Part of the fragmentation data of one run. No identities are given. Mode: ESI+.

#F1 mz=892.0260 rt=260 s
136.0788 -- 67 | 169.1370 -- 19 | 181.1011 -- 36 | 183.1532 -- 17 | 197.1329 -- 21 | 211.1487 -- 17 | 258.1145 -- 13 | 264.1407 -- 10 | 275.1090 -- 20 | 292.1362 -- 100 | 293.1396 -- 13 | 310.2198 -- 11 | 342.2480 -- 43 | 421.1827 -- 74 | 422.1864 -- 16 | 617.3071 -- 13 | 681.4367 -- 34 | 681.9373 -- 24 | 682.4379 -- 11 | 730.3970 -- 19 | 745.9593 -- 10 | 892.0268 -- 75

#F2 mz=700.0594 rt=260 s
120.0836 -- 100 | 121.0868 -- 9 | 129.1052 -- 8 | 141.1058 -- 7 | 169.1012 -- 11 | 199.1130 -- 10 | 217.1393 -- 31 | 219.1543 -- 10 | 227.1078 -- 26 | 244.0992 -- 5 | 245.1344 -- 15 | 247.1509 -- 8 | 267.1558 -- 85 | 268.1602 -- 17 | 295.1516 -- 60 | 296.1555 -- 13 | 326.1793 -- 16 | 394.2222 -- 18 | 395.2255 -- 5 | 694.8925 -- 19 | 695.3963 -- 14 | 695.8943 -- 7

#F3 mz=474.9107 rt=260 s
84.0828 -- 7 | 103.0576 -- 5 | 120.0840 -- 100 | 121.0885 -- 10 | 129.1048 -- 6 | 130.0896 -- 6 | 267.1548 -- 5 | 300.1428 -- 9 | 326.1505 -- 5 | 335.1660 -- 4 | 335.6670 -- 4 | 351.2119 -- 5 | 358.1692 -- 8 | 360.1750 -- 12 | 360.6772 -- 7 | 399.6868 -- 17 | 400.1870 -- 9 | 422.7020 -- 8 | 423.1996 -- 5 | 431.7053 -- 8 | 464.2257 -- 5 | 473.2263 -- 43

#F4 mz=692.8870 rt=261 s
120.0835 -- 89 | 121.0866 -- 8 | 204.1393 -- 10 | 217.1390 -- 19 | 219.1544 -- 8 | 227.1085 -- 31 | 245.1345 -- 17 | 247.1499 -- 7 | 267.1558 -- 100 | 268.1594 -- 22 | 295.1516 -- 93 | 296.1550 -- 20 | 326.1793 -- 31 | 351.2117 -- 19 | 394.2230 -- 26 | 395.2266 -- 8 | 450.2824 -- 10 | 460.7595 -- 9 | 471.2359 -- 9 | 473.2512 -- 10 | 676.3845 -- 40 | 677.3881 -- 17

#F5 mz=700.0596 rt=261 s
120.0836 -- 100 | 121.0867 -- 10 | 129.1051 -- 7 | 141.1059 -- 9 | 169.1010 -- 14 | 186.1289 -- 5 | 199.1123 -- 11 | 217.1386 -- 32 | 219.1538 -- 9 | 227.1077 -- 30 | 244.0998 -- 5 | 245.1347 -- 15 | 247.1497 -- 6 | 267.1556 -- 81 | 268.1597 -- 16 | 295.1515 -- 60 | 296.1548 -- 14 | 326.1793 -- 19 | 394.2216 -- 14 | 694.8917 -- 19 | 695.3934 -- 15 | 695.8948 -- 7

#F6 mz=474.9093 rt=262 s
103.0582 -- 13 | 120.0841 -- 100 | 129.1033 -- 10 | 130.0879 -- 6 | 147.1136 -- 5 | 204.1395 -- 9 | 267.1627 -- 7 | 300.1424 -- 7 | 326.1545 -- 8 | 335.6645 -- 7 | 349.1625 -- 8 | 360.1707 -- 8 | 360.6736 -- 5 | 399.6939 -- 20 | 400.1929 -- 5 | 413.7021 -- 7 | 422.6962 -- 10 | 428.2018 -- 5 | 431.7060 -- 8 | 464.2252 -- 8 | 473.2278 -- 42

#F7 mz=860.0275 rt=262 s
169.1380 -- 68 | 197.1335 -- 54 | 211.1493 -- 28 | 230.1192 -- 79 | 231.1761 -- 39 | 240.1037 -- 44 | 258.1155 -- 85 | 310.2213 -- 27 | 338.1433 -- 27 | 437.2150 -- 37 | 441.3191 -- 42 | 454.2405 -- 26 | 559.3436 -- 26 | 567.3290 -- 33 | 615.8868 -- 43 | 616.3897 -- 27 | 730.9699 -- 60 | 731.4745 -- 49 | 850.5202 -- 51 | 851.0237 -- 40 | 851.5228 -- 29 | 860.0267 -- 100

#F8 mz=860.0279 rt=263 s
169.1373 -- 77 | 183.1534 -- 25 | 197.1330 -- 66 | 211.1494 -- 39 | 212.1080 -- 30 | 230.1195 -- 75 | 231.1756 -- 39 | 240.1038 -- 35 | 258.1145 -- 100 | 310.2206 -- 26 | 338.1440 -- 30 | 437.2162 -- 40 | 441.3189 -- 38 | 559.3453 -- 26 | 567.3287 -- 26 | 615.8879 -- 31 | 616.3891 -- 27 | 730.9717 -- 56 | 731.4716 -- 38 | 850.5227 -- 41 | 851.0217 -- 43 | 860.0284 -- 89

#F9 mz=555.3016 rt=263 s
120.0833 -- 100 | 121.0866 -- 10 | 169.1015 -- 10 | 199.1134 -- 11 | 217.1390 -- 22 | 219.1548 -- 30 | 220.1582 -- 6 | 223.1136 -- 25 | 224.1167 -- 5 | 227.1078 -- 34 | 228.1107 -- 6 | 245.1349 -- 24 | 246.1365 -- 5 | 247.1506 -- 15 | 298.1812 -- 5 | 316.1750 -- 6 | 318.1901 -- 5 | 326.1798 -- 18 | 374.1834 -- 6 | 471.2357 -- 11 | 473.2502 -- 5 | 542.2742 -- 4

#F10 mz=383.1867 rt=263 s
103.0568 -- 20 | 120.0834 -- 100 | 121.0879 -- 11 | 136.0781 -- 15 | 219.1524 -- 5 | 275.1367 -- 5 | 277.1149 -- 5 | 285.1319 -- 10 | 294.1402 -- 5 | 301.0961 -- 5 | 317.1458 -- 7 | 326.1533 -- 39 | 326.6554 -- 11 | 341.1519 -- 4 | 349.1558 -- 4 | 357.6704 -- 5 | 358.1666 -- 6

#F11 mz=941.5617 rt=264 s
136.0787 -- 44 | 169.1375 -- 12 | 181.1016 -- 26 | 197.1336 -- 13 | 211.1491 -- 13 | 231.1757 -- 15 | 275.1093 -- 13 | 292.1367 -- 80 | 293.1395 -- 11 | 421.1829 -- 62 | 422.1863 -- 13 | 441.3188 -- 26 | 615.8871 -- 14 | 617.3093 -- 14 | 730.3965 -- 20 | 730.9722 -- 22 | 731.4744 -- 18 | 825.9756 -- 21 | 826.4764 -- 17 | 882.5192 -- 16 | 883.0201 -- 15 | 941.5622 -- 100

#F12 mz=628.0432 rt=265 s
70.0677 -- 11 | 86.0989 -- 27 | 118.0891 -- 7 | 136.0787 -- 100 | 137.0811 -- 9 | 169.1373 -- 25 | 181.1017 -- 51 | 182.1036 -- 6 | 183.1539 -- 14 | 197.1331 -- 22 | 211.1484 -- 8 | 231.1766 -- 29 | 258.0830 -- 6 | 258.1155 -- 10 | 264.1414 -- 11 | 275.1097 -- 17 | 292.1368 -- 68 | 293.1389 -- 12 | 421.1824 -- 30 | 422.1868 -- 8 | 510.8169 -- 7 | 617.3076 -- 6

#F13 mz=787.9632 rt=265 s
110.0735 -- 4 | 187.1487 -- 69 | 188.1516 -- 7 | 215.1444 -- 28 | 229.1603 -- 100 | 230.1639 -- 13 | 316.1941 -- 4 | 431.2252 -- 8 | 494.2495 -- 4 | 607.3342 -- 5 | 787.9675 -- 5

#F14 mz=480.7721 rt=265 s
70.0684 -- 10 | 84.0469 -- 7 | 86.0984 -- 9 | 91.0558 -- 6 | 119.0522 -- 10 | 120.0836 -- 7 | 136.0787 -- 100 | 137.0825 -- 7 | 147.0462 -- 11 | 169.1376 -- 11 | 181.1008 -- 28 | 227.1078 -- 6 | 230.1172 -- 6 | 275.1071 -- 9 | 292.1363 -- 20 | 338.1424 -- 7 | 409.2142 -- 6 | 421.1846 -- 7 | 429.2285 -- 6 | 457.7428 -- 12 | 458.2460 -- 10 | 466.2542 -- 6

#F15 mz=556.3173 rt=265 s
84.0457 -- 9 | 86.0988 -- 23 | 102.0582 -- 10 | 120.0846 -- 19 | 129.0673 -- 11 | 129.1042 -- 7 | 132.1071 -- 15 | 136.0785 -- 80 | 193.0998 -- 9 | 219.1567 -- 11 | 221.0967 -- 12 | 227.1093 -- 16 | 243.1394 -- 8 | 249.1663 -- 44 | 250.1708 -- 7 | 277.1623 -- 22 | 334.1845 -- 33 | 335.1881 -- 8 | 463.2376 -- 9 | 469.2536 -- 16 | 536.2534 -- 9 | 554.2605 -- 100

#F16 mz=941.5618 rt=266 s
136.0789 -- 56 | 169.1379 -- 18 | 181.1018 -- 34 | 197.1331 -- 17 | 211.1497 -- 18 | 231.1758 -- 19 | 258.1150 -- 14 | 275.1093 -- 16 | 292.1367 -- 100 | 293.1396 -- 16 | 421.1832 -- 80 | 422.1859 -- 17 | 441.3193 -- 30 | 615.8884 -- 17 | 617.3090 -- 16 | 730.3957 -- 23 | 730.9720 -- 26 | 731.4749 -- 18 | 825.9753 -- 21 | 826.4782 -- 19 | 882.5204 -- 16 | 941.5620 -- 94

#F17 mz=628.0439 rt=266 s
70.0681 -- 11 | 86.0984 -- 25 | 136.0785 -- 100 | 137.0806 -- 7 | 169.1379 -- 29 | 181.1013 -- 55 | 182.1047 -- 7 | 183.1530 -- 16 | 197.1337 -- 19 | 211.1496 -- 8 | 231.1756 -- 28 | 258.0835 -- 8 | 258.1143 -- 12 | 264.1409 -- 9 | 275.1102 -- 14 | 292.1368 -- 62 | 293.1384 -- 10 | 310.2194 -- 6 | 421.1846 -- 29 | 422.1891 -- 8 | 467.2861 -- 7 | 617.3112 -- 7

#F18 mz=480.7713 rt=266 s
70.0672 -- 11 | 84.0451 -- 9 | 86.0977 -- 8 | 91.0564 -- 12 | 119.0549 -- 7 | 120.0836 -- 42 | 136.0786 -- 100 | 137.0820 -- 15 | 167.0876 -- 6 | 169.1360 -- 8 | 181.1014 -- 29 | 191.1223 -- 6 | 219.1122 -- 7 | 275.1099 -- 10 | 292.1363 -- 23 | 293.1397 -- 10 | 326.1521 -- 9 | 352.6726 -- 6 | 404.1589 -- 6 | 421.1820 -- 18 | 457.7397 -- 11 | 458.7472 -- 7

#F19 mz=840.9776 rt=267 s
197.1336 -- 31 | 199.1129 -- 35 | 227.1080 -- 100 | 230.1194 -- 21 | 245.1214 -- 32 | 249.1322 -- 21 | 296.2046 -- 56 | 326.1796 -- 57 | 342.1889 -- 28 | 395.2750 -- 42 | 409.2190 -- 32 | 455.2757 -- 33 | 475.2349 -- 99 | 476.2362 -- 24 | 507.3051 -- 20 | 508.2911 -- 23 | 525.3154 -- 43 | 583.3384 -- 100 | 584.3423 -- 30 | 606.3774 -- 36 | 624.3889 -- 85 | 625.3921 -- 34

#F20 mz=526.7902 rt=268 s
70.0675 -- 8 | 72.0834 -- 7 | 120.0835 -- 100 | 121.0866 -- 10 | 141.1052 -- 9 | 166.0900 -- 30 | 169.1016 -- 18 | 199.1123 -- 23 | 217.1387 -- 46 | 218.1425 -- 7 | 219.1545 -- 39 | 220.1574 -- 7 | 227.1081 -- 54 | 245.1347 -- 36 | 247.1495 -- 26 | 265.1605 -- 7 | 316.1727 -- 11 | 318.1888 -- 12 | 326.1785 -- 14 | 374.1809 -- 9 | 415.2437 -- 8 | 471.2360 -- 15

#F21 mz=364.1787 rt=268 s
103.0572 -- 19 | 120.0833 -- 100 | 121.0857 -- 9 | 221.0979 -- 5 | 222.1087 -- 5 | 228.1067 -- 5 | 262.1282 -- 6 | 275.1317 -- 4 | 284.1418 -- 4 | 285.1370 -- 7 | 317.1465 -- 6 | 326.1521 -- 45 | 326.6553 -- 16 | 335.1625 -- 5 | 340.1512 -- 4 | 341.1552 -- 4 | 349.1576 -- 6

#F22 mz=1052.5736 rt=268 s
217.1389 -- 12 | 227.1083 -- 25 | 245.1339 -- 12 | 247.1499 -- 8 | 316.1733 -- 9 | 318.1891 -- 10 | 326.1797 -- 33 | 415.2449 -- 9 | 471.2360 -- 16 | 491.2629 -- 100 | 492.2660 -- 25 | 534.3212 -- 9 | 562.3171 -- 15 | 570.3080 -- 19 | 735.3905 -- 82 | 736.3934 -- 37 | 737.3969 -- 9 | 788.4183 -- 8 | 806.4305 -- 23 | 807.4330 -- 10 | 887.4893 -- 13 | 1052.5739 -- 56

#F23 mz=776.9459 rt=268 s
150.0621 -- 11 | 199.1126 -- 41 | 227.1081 -- 100 | 228.1104 -- 11 | 249.1322 -- 21 | 296.2058 -- 14 | 297.1971 -- 13 | 298.1842 -- 45 | 326.1789 -- 48 | 327.1825 -- 12 | 342.1884 -- 20 | 345.7226 -- 14 | 397.2554 -- 56 | 398.2570 -- 15 | 455.2770 -- 27 | 475.2333 -- 71 | 475.8020 -- 10 | 476.2359 -- 17 | 496.3262 -- 59 | 497.3269 -- 22 | 583.3382 -- 60 | 584.3403 -- 22

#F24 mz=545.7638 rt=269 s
120.0826 -- 34 | 136.0802 -- 30 | 193.1024 -- 8 | 217.1413 -- 8 | 335.1625 -- 17 | 335.6677 -- 11 | 348.6705 -- 10 | 349.1653 -- 9 | 358.1689 -- 44 | 358.6732 -- 21 | 399.6895 -- 100 | 400.1908 -- 62 | 400.6949 -- 24 | 413.6897 -- 31 | 414.1842 -- 16 | 414.6870 -- 9 | 422.6889 -- 18 | 423.1935 -- 8 | 449.2236 -- 9 | 472.2302 -- 27 | 472.7278 -- 16 | 545.7638 -- 33

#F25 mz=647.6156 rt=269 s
86.0993 -- 27 | 110.0737 -- 64 | 129.1040 -- 23 | 136.0778 -- 62 | 175.1227 -- 38 | 178.1384 -- 26 | 187.1126 -- 32 | 223.1606 -- 100 | 224.1628 -- 16 | 240.1419 -- 22 | 251.1566 -- 38 | 288.2086 -- 19 | 309.6782 -- 16 | 361.2084 -- 24 | 376.1990 -- 46 | 376.7014 -- 21 | 379.2176 -- 17 | 411.7381 -- 39 | 412.2376 -- 25 | 425.7364 -- 23 | 529.3607 -- 41 | 647.6171 -- 17

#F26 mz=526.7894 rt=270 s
102.0577 -- 15 | 110.0728 -- 28 | 115.0899 -- 16 | 120.0840 -- 100 | 136.0786 -- 22 | 157.1131 -- 16 | 166.0895 -- 32 | 169.1007 -- 20 | 175.1227 -- 26 | 183.1187 -- 15 | 199.1118 -- 29 | 217.1385 -- 52 | 219.1541 -- 50 | 227.1094 -- 47 | 231.1288 -- 34 | 245.1349 -- 42 | 247.1505 -- 29 | 251.1591 -- 20 | 422.2734 -- 19 | 471.2362 -- 16 | 491.3322 -- 15 | 515.3452 -- 15

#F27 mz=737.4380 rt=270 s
70.0676 -- 14 | 110.0737 -- 13 | 171.0791 -- 12 | 183.1533 -- 66 | 184.1559 -- 8 | 189.0917 -- 15 | 211.1497 -- 63 | 212.1525 -- 12 | 217.0868 -- 44 | 245.1908 -- 21 | 251.1546 -- 9 | 316.1585 -- 15 | 342.2474 -- 100 | 343.2514 -- 32 | 461.2985 -- 8 | 461.7476 -- 14 | 559.2502 -- 12 | 566.8167 -- 10 | 615.3458 -- 21 | 615.8497 -- 14 | 672.3356 -- 13 | 706.4124 -- 8

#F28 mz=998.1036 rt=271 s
101.0733 -- 18 | 136.0789 -- 19 | 211.1486 -- 18 | 230.1181 -- 15 | 231.1767 -- 17 | 249.1664 -- 35 | 258.1146 -- 45 | 277.1620 -- 29 | 292.1364 -- 16 | 405.2235 -- 71 | 406.2270 -- 17 | 421.1825 -- 17 | 441.3179 -- 33 | 534.2698 -- 61 | 535.2720 -- 17 | 730.3952 -- 15 | 730.9712 -- 19 | 731.4735 -- 15 | 843.4833 -- 19 | 882.5177 -- 17 | 883.0238 -- 18 | 998.1043 -- 100

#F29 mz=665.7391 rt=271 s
70.0668 -- 26 | 86.0991 -- 56 | 101.0739 -- 22 | 118.0911 -- 15 | 136.0785 -- 100 | 169.1371 -- 40 | 181.1000 -- 17 | 183.1528 -- 24 | 197.1335 -- 27 | 211.1478 -- 22 | 227.1092 -- 16 | 230.1192 -- 30 | 231.1758 -- 65 | 249.1658 -- 90 | 258.1158 -- 40 | 277.1611 -- 40 | 292.1362 -- 38 | 310.2191 -- 18 | 405.2238 -- 56 | 406.2238 -- 23 | 421.1879 -- 24 | 534.2689 -- 31

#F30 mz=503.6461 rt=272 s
86.0990 -- 10 | 136.0783 -- 100 | 137.0819 -- 12 | 193.1018 -- 16 | 221.0982 -- 7 | 249.1653 -- 16 | 253.1714 -- 4 | 334.1861 -- 5 | 371.2015 -- 4 | 416.3109 -- 4

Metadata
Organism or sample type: Mus musculus
Instrument: impact
Study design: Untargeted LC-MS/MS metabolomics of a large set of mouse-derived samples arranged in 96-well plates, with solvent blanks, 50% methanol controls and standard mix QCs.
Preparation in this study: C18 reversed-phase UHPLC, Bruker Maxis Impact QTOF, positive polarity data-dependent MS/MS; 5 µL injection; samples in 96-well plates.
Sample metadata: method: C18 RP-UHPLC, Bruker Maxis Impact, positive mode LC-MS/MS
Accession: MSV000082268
